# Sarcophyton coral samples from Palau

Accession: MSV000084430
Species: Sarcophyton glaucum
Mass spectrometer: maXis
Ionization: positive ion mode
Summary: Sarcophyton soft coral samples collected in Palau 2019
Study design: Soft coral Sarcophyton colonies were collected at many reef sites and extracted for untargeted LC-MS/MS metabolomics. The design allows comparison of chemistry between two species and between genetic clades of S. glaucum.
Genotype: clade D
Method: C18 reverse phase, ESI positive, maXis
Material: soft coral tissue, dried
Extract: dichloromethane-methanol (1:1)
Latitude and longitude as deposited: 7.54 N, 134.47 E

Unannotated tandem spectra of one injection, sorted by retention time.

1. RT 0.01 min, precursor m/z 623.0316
++++ (over 50%): 540.0043,623.0316
+++ (20 to 50%): 477.9843,558.0145
++ (5 to 20%): 331.9434,351.9514,393.9633,413.9696,415.9668,455.9827,457.9820,475.9904,541.0076
+ (up to 5%): 269.9229,289.9303,290.9140,329.9484,373.9576,395.9599,478.9846

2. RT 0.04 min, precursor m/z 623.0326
++++ (over 50%): 540.0042,623.0320
+++ (20 to 50%): 393.9633,475.9886,477.9846,558.0150
++ (5 to 20%): 289.9299,331.9420,351.9503,413.9697,415.9658,455.9826,457.9795,541.0069
+ (up to 5%): 333.9384,353.9477,373.9537

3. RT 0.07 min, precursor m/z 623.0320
++++ (over 50%): 540.0035,623.0311
+++ (20 to 50%): 477.9851,558.0148
++ (5 to 20%): 289.9305,331.9431,351.9514,393.9624,413.9700,415.9654,455.9818,457.9776,475.9905,541.0063
+ (up to 5%): 287.9336,290.9144,353.9465,373.9559

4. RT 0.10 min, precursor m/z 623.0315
++++ (over 50%): 540.0040,623.0316
+++ (20 to 50%): 477.9847,558.0140
++ (5 to 20%): 331.9433,351.9485,393.9633,413.9691,415.9668,455.9828,457.9790,475.9896,541.0073
+ (up to 5%): 269.9221,289.9299,290.9128,353.9463,373.9547,395.9590

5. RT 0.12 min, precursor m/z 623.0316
++++ (over 50%): 540.0037,623.0318
+++ (20 to 50%): 477.9860,558.0144
++ (5 to 20%): 331.9435,351.9504,393.9630,413.9694,415.9660,455.9828,457.9786,475.9893,541.0059
+ (up to 5%): 289.9302,353.9456,395.9594,478.9816

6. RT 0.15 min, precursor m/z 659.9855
++++ (over 50%): 341.1973
+++ (20 to 50%): 339.1811,342.2036,343.2141
++ (5 to 20%): 325.2050,340.1871,344.2132,345.1974,345.2306,354.2050,355.1797,355.2094,357.1570,357.1949,602.0212
+ (up to 5%): 356.1873

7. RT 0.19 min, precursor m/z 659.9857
++++ (over 50%): 341.1977
+++ (20 to 50%): 339.1838,342.2025,343.2147,357.1930
++ (5 to 20%): 325.2045,327.2162,340.1870,344.2170,345.2316,355.1768,355.2156,356.1817,358.1999,602.0171
+ (up to 5%): 343.1725,345.1607,361.2255,622.0310

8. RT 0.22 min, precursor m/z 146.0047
++++ (over 50%): 144.0763
++ (5 to 20%): 60.9149,62.9114,84.0108,84.0465,86.0277,87.0114,96.9585,98.0431,99.9495,99.9940,101.9461,103.9441,117.9614,120.9606,128.0392,129.0439,135.9732
+ (up to 5%): 98.0671

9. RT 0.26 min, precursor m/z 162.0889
++++ (over 50%): 162.0891
+++ (20 to 50%): 102.0607
++ (5 to 20%): 116.0785
+ (up to 5%): 58.0296,60.0430,60.9912,70.0278,84.9965,96.0489,103.0092,103.0645,115.0336,128.0807,130.0599,160.0741

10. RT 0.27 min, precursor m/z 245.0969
++++ (over 50%): 186.0787
+++ (20 to 50%): 137.0441,150.0541,184.0625,230.0726,245.0964
++ (5 to 20%): 127.9915,138.0505,149.0474,151.0617,153.0413,155.0576,163.0622,166.0504,168.0674,185.0708,187.0815,199.0517,199.0875,209.0733
+ (up to 5%): 138.0285,198.9058

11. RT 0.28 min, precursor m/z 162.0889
++++ (over 50%): 162.0891
++ (5 to 20%): 102.0608,116.0777
+ (up to 5%): 58.0271,60.0418,60.9935,70.9772,81.0221,82.0301,84.9941,85.9988,88.0436,101.9475,102.8725,103.0081,103.0629,114.0635,115.0302,121.0615,136.9812,141.0143,160.0729

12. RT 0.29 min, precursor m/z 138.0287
++++ (over 50%): 94.0326,138.0288
+++ (20 to 50%): 92.0172
++ (5 to 20%): 65.0011,77.9993,79.0063,93.0248,95.0361,96.0122,110.0304
+ (up to 5%): 80.0143,119.0067,125.0185,136.0139

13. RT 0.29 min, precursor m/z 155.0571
++++ (over 50%): 109.0464,110.0539
+++ (20 to 50%): 95.0285,155.0571
++ (5 to 20%): 111.0596,137.0446
+ (up to 5%): 68.0135

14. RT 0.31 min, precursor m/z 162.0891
++++ (over 50%): 162.0891
+++ (20 to 50%): 144.0547
++ (5 to 20%): 91.0230,102.0602,115.0257,116.0774,117.0382,130.0585,143.0479
+ (up to 5%): 60.0430,70.9772,77.0023,86.0268,92.0239,101.0280,105.0378,106.0413,114.0620,116.0268,145.0574,155.0363,160.0712

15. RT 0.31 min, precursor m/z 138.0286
++++ (over 50%): 94.0328,138.0287
+++ (20 to 50%): 92.0175
++ (5 to 20%): 65.0017,77.9987,93.0250,96.0126,110.0304
+ (up to 5%): 79.0067,95.0348,136.0142

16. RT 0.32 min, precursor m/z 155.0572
++++ (over 50%): 109.0462,110.0540
+++ (20 to 50%): 95.0288,155.0568
++ (5 to 20%): 111.0591,137.0443
+ (up to 5%): 68.0129

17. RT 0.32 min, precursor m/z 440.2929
++++ (over 50%): 438.2789,440.2938
+ (up to 5%): 95.0168,109.0349,119.0561,121.0362,135.0537,145.0744,147.0564,149.0696,151.0515,159.0567,163.0523,163.0898,177.0715,404.1812,406.2487,408.2654,422.2402,437.2303

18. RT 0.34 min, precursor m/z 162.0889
++++ (over 50%): 162.0890
++ (5 to 20%): 102.0608,117.0402,143.0485
+ (up to 5%): 60.9917,77.0044,91.0218,95.0543,96.0490,107.0436,116.0777,128.0349,130.0571,131.0571,144.0574,146.0522,147.0601,160.0738

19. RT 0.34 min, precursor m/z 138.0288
++++ (over 50%): 94.0327,138.0290
+++ (20 to 50%): 92.0171
++ (5 to 20%): 77.9986,93.0249,95.0363,96.0127,110.0314
+ (up to 5%): 65.0003,67.0187,79.0069,80.0161,125.0191,136.0154

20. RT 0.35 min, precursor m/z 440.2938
++++ (over 50%): 438.2787
+++ (20 to 50%): 440.2922
++ (5 to 20%): 123.0529,139.0492,163.0518,406.2528
+ (up to 5%): 153.0673,161.0734

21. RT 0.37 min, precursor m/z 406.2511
++++ (over 50%): 406.2516
+++ (20 to 50%): 404.2376
++ (5 to 20%): 121.0361,123.0159,133.0739,135.0545,143.0591,145.0771,149.0372,155.0626,159.0534,159.0942,161.0732,163.0510,165.0673,173.0728,175.0503,187.0894,215.0434,388.1985,389.1468,390.2567

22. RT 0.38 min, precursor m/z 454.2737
++++ (over 50%): 454.2759
+++ (20 to 50%): 452.2589
++ (5 to 20%): 95.0161,105.0400,107.0570,121.0357,123.0532,125.0311,145.0770,149.0717,151.0515,153.0677,157.0778,161.0738,165.0683,169.0806,173.0736,189.0695,205.0732,249.0911,424.2304,437.1697

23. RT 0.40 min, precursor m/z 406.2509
++++ (over 50%): 404.2377,406.2517
+++ (20 to 50%): 95.0168,107.0551,109.0348,119.0549,121.0357,131.0574,133.0745,145.0750,149.0708,157.0771,159.0569,161.0703,169.0762,173.0715,175.0516,179.0485,189.0683,215.0434,227.0906,362.1873

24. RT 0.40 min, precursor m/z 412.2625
++++ (over 50%): 412.2627
+++ (20 to 50%): 95.0166,123.0515,135.0539,145.0757,147.0559,161.0710,410.2450,410.2821
++ (5 to 20%): 91.0220,95.0540,107.0555,109.0343,119.0570,121.0370,131.0580,133.0737,149.0707,159.0554,159.0924,163.0888,165.0645

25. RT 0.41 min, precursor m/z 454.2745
++++ (over 50%): 452.2606,454.2743
+++ (20 to 50%): 135.0545,239.1051,419.1614,421.1786,422.2459,436.2614
++ (5 to 20%): 95.0179,119.0564,131.0591,145.0741,149.0322,153.0653,159.0925,161.0728,163.0503,177.0682,237.0902,317.1241,340.2012,435.1922

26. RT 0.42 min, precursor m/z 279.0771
++++ (over 50%): 108.0145,124.0590,204.0244
+++ (20 to 50%): 92.0172,155.9874,186.0119
++ (5 to 20%): 95.0283,122.0430,125.0622,213.0950,279.0774
+ (up to 5%): 123.0517

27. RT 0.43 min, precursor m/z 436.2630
++++ (over 50%): 436.2624
+++ (20 to 50%): 109.0349,161.0352,206.0995,392.2293,403.1666,405.1805,407.2003,434.2462
++ (5 to 20%): 91.0227,105.0391,119.0571,135.0547,147.0546,149.0714,161.0735,166.0623,175.0533,263.1097,389.1442,419.1648,422.1895

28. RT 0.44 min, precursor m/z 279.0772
++++ (over 50%): 108.0144,124.0592
+++ (20 to 50%): 92.0172,155.9872,186.0123,204.0243
++ (5 to 20%): 95.0283,122.0425,125.0616,213.0947,279.0771

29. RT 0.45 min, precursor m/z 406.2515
++++ (over 50%): 406.2511
+++ (20 to 50%): 95.0166,107.0550,109.0347,119.0578,123.0531,131.0572,133.0744,135.0540,145.0776,151.0483,159.0905,161.0715,175.0529,179.0817,189.0703,191.0502,251.1086,374.2235,387.1684,389.1852,404.2393

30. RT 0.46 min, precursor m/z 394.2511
++++ (over 50%): 91.0222,105.0396,107.0554,109.0350,119.0573,131.0592,137.0334,145.0760,147.0538,151.0513,155.0606,157.0761,161.0731,163.0518,175.0520,175.0888,392.1976,392.2350,392.2696,394.2506
+++ (20 to 50%): 95.0178,135.0537
